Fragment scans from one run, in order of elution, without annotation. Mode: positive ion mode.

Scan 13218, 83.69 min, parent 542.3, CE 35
483.3:1000

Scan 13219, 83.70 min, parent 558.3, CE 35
499.2:1000
284.2:275
283.3:145
199.0:140
230.9:58
506.8:35
539.2:34
540.4:34
490.4:29
479.2:23
508.4:20

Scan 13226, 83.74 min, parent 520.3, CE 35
502.3:1000
183.9:334

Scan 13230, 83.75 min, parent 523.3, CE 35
505.4:1000
184.0:137
186.1:114
504.7:98
185.2:95
503.4:91

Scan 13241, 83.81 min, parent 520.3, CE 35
502.3:1000
184.0:294

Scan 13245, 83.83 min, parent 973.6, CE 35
887.2:1000
453.1:919
520.5:768
452.1:730
760.9:617
521.2:479
665.5:343
522.5:335
937.6:288
565.3:243
870.4:213

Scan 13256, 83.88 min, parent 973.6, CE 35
973.6:1000
520.3:982
453.4:859
637.7:715
521.4:674
431.2:636
452.2:617
679.8:602
955.3:481
643.2:474
714.7:434
454.6:331
502.6:314

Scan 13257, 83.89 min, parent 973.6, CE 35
521.3:1000
657.2:677
856.3:423
812.6:188

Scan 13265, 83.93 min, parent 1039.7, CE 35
520.3:1000
502.3:341
623.2:86
534.4:76
980.5:25

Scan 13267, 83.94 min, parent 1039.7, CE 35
520.3:1000
502.4:351
521.3:130
623.2:107
534.3:76
503.4:45

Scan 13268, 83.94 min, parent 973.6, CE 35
453.2:1000
520.1:656
397.3:511
928.8:452
452.5:328
502.8:321
385.3:311

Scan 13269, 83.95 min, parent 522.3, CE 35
504.4:1000
503.4:275
184.0:254
185.0:118
186.0:67
502.5:59

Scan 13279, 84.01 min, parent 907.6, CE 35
454.1:1000
313.3:274
436.1:203
888.7:24
845.9:22

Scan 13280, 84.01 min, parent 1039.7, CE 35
520.4:1000
502.4:391
623.3:81
534.4:79
980.5:23
501.8:23

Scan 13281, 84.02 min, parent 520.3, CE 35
504.3:1000
184.0:185
185.0:88
186.0:59
502.4:53

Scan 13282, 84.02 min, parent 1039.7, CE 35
520.3:1000
521.4:403
502.3:354
503.5:153
623.2:98
534.4:77
624.3:50

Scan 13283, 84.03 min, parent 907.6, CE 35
454.2:1000
455.3:441
313.2:347
436.2:207
890.1:123
314.3:96
437.4:54
608.3:53
411.3:52
393.5:42
834.6:27
392.9:22
428.5:22
538.4:22
773.6:20
681.4:20

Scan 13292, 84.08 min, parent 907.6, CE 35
454.2:1000
436.2:236
313.2:178
888.9:39
393.1:27
845.4:21

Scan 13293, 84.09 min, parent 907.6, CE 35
454.1:1000
455.3:825
313.2:232
436.1:207
314.3:144
437.2:101
846.8:63
283.3:33
833.0:29
394.1:29
393.2:25
495.5:24
829.1:22
307.3:21

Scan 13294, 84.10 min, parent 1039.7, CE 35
520.3:1000
502.3:328
623.3:91
534.3:65

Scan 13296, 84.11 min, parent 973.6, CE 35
521.3:1000
440.2:854
503.1:785
946.9:602
395.1:560
913.3:470
942.6:399
912.3:396
380.3:302
520.5:187

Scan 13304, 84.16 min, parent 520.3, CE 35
502.3:1000
184.1:343

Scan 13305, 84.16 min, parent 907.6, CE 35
454.2:1000
313.2:279
436.2:159
888.7:56
393.2:22

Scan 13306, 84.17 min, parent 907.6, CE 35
454.2:1000
455.2:499
313.3:270
436.2:143
437.4:116
681.2:66
314.3:50
286.8:42
891.0:37
670.6:29
846.5:26
632.3:26
392.8:20

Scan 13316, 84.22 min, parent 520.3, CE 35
502.4:1000
184.0:332

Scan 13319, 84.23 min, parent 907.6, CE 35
455.2:1000
456.2:953
454.1:807
891.4:426
437.3:377
681.5:178
632.0:116
405.3:79
775.7:72
719.1:65
270.2:62
436.1:59
431.0:56
631.2:40
315.3:36
766.5:36
314.2:34
438.1:23

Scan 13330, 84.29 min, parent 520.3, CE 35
502.3:1000
184.0:328

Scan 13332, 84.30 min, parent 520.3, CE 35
503.3:1000
184.0:306
185.0:57

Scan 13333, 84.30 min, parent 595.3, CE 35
335.2:1000
577.2:255
559.0:73
261.0:36
507.7:31
578.4:31
535.0:31
243.3:28
281.0:20

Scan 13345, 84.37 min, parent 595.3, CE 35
335.2:1000
577.2:261
559.2:61
243.3:42
317.0:41
260.9:29

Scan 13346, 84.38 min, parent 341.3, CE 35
323.2:1000
135.0:72
247.1:57
121.0:46
305.3:43
149.0:32
231.1:25
245.2:25
109.0:23
217.1:23
299.3:22
203.1:21

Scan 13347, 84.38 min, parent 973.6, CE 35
454.1:1000
937.5:903
813.5:704
689.3:513
563.2:488
955.4:468
683.7:462
497.6:426
448.9:339
634.0:261

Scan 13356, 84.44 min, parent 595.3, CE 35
335.2:1000
577.2:241
559.1:75
261.2:55
277.4:29
576.6:27
243.3:21

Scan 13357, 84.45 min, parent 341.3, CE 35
323.2:1000
247.2:60
135.0:56
120.9:39
305.3:32
299.2:27
217.0:27
108.9:25
231.1:25
149.1:21
161.0:21

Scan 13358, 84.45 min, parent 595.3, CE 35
336.2:1000
578.1:448
335.2:400
424.2:68
243.1:62
579.3:61
547.5:56
317.2:55
546.8:53
379.0:50
513.0:49
244.2:47
361.2:46
560.3:46
563.8:35
413.3:32
541.6:32
304.8:30
559.4:29
497.4:27
380.0:26
318.0:25
222.8:24
587.8:24
299.0:21

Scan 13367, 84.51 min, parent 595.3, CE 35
336.3:1000
578.2:244
335.3:153
579.3:92
560.2:81
318.3:65
262.0:48
447.3:44
325.1:42
424.3:42
462.2:40
300.3:39
513.3:36
552.5:36
573.1:36
421.2:33
486.6:32
219.2:29
317.3:28
294.4:26
533.3:25
235.3:23
465.1:23
566.3:22
368.9:20

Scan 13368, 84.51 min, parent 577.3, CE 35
335.2:1000
559.4:570
558.7:149
317.2:106
415.2:95
261.1:79
243.4:78
277.1:52
387.2:44
327.1:37
353.1:35
299.1:35
423.1:31
503.3:28
455.6:27
520.6:27
219.1:25
337.4:25
516.2:24
271.0:22
532.5:21
540.5:20
405.5:20

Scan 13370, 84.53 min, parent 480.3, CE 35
339.3:1000
462.4:61

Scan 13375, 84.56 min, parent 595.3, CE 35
336.3:1000
578.3:553
335.3:535
192.1:94
577.2:81
244.4:77
243.2:62
422.9:48
269.6:45
261.9:42
554.6:38
217.6:36
515.5:35
560.3:34
487.8:33
511.8:31
586.8:30
356.2:28
375.9:26
540.6:25
393.2:24
208.1:24
260.7:24
355.3:24
455.3:23
176.9:22
576.1:22
529.1:21

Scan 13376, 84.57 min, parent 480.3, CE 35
339.3:1000
462.2:78

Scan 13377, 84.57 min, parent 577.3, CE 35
335.2:1000
559.3:609
558.7:240
317.1:210
415.2:206
243.1:121
261.1:109
299.2:97
517.4:40
423.4:38
479.1:37
393.9:34
353.6:31
420.2:31
516.5:30
444.2:29
508.7:29
489.4:27
457.2:25
336.2:25
447.2:24
475.3:24
381.1:24
373.3:22

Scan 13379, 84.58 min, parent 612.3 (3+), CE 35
594.6:1000
577.5:464
348.0:339
331.1:323
566.1:310
883.2:308
520.2:278
212.1:274
554.0:260
350.3:253
305.6:222
495.5:218
508.3:217
225.1:194
458.9:192
513.5:177
314.3:161
324.3:156
507.5:155
416.1:149
904.3:136
575.2:131
502.7:130
270.2:125
359.4:124
470.4:124
545.2:124
307.5:123

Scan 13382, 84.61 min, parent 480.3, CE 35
339.3:1000
462.2:62

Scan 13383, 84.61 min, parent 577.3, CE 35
335.2:1000
559.3:759
243.2:213
317.2:186
415.3:160
261.3:138
558.7:125
299.2:76
472.2:49
522.5:48
175.0:42
398.8:42
517.1:40
235.2:38
431.9:35
397.4:34
289.3:34
291.2:32
375.3:30
333.3:30
199.2:26
223.6:26
314.1:26
423.3:24
257.2:23
370.4:23
279.2:23
228.0:21

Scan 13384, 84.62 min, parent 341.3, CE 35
325.3:1000
307.3:91
247.2:28

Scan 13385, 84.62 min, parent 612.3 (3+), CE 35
576.8:1000
593.6:904
570.8:860
595.0:736
527.4:441
505.6:386
357.9:316
410.7:298
382.3:297
255.2:289
579.5:288
555.1:281
427.5:280
350.2:249
395.1:247
528.7:235
398.3:233
197.6:233
520.5:226
387.1:221
566.3:220
563.0:201
394.0:199
577.8:192
478.3:181
466.5:179
562.1:164
267.0:164

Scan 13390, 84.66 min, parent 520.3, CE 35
502.4:1000
184.0:366

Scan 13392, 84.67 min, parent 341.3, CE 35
325.2:1000
307.3:78
247.2:23

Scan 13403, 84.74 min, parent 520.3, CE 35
502.3:1000
184.0:340

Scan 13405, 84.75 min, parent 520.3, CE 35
503.4:1000
184.0:328
185.0:107
502.7:52
504.1:21

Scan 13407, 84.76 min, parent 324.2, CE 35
268.2:1000
212.0:44

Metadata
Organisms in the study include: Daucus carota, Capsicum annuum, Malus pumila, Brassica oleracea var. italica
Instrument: LTQ-FT (Thermo Fisher Scientific)
Sample: organism: Cucurbita maxima; isolate: KDRI2022_SE62_KP014; tissue: fruit
Dataset: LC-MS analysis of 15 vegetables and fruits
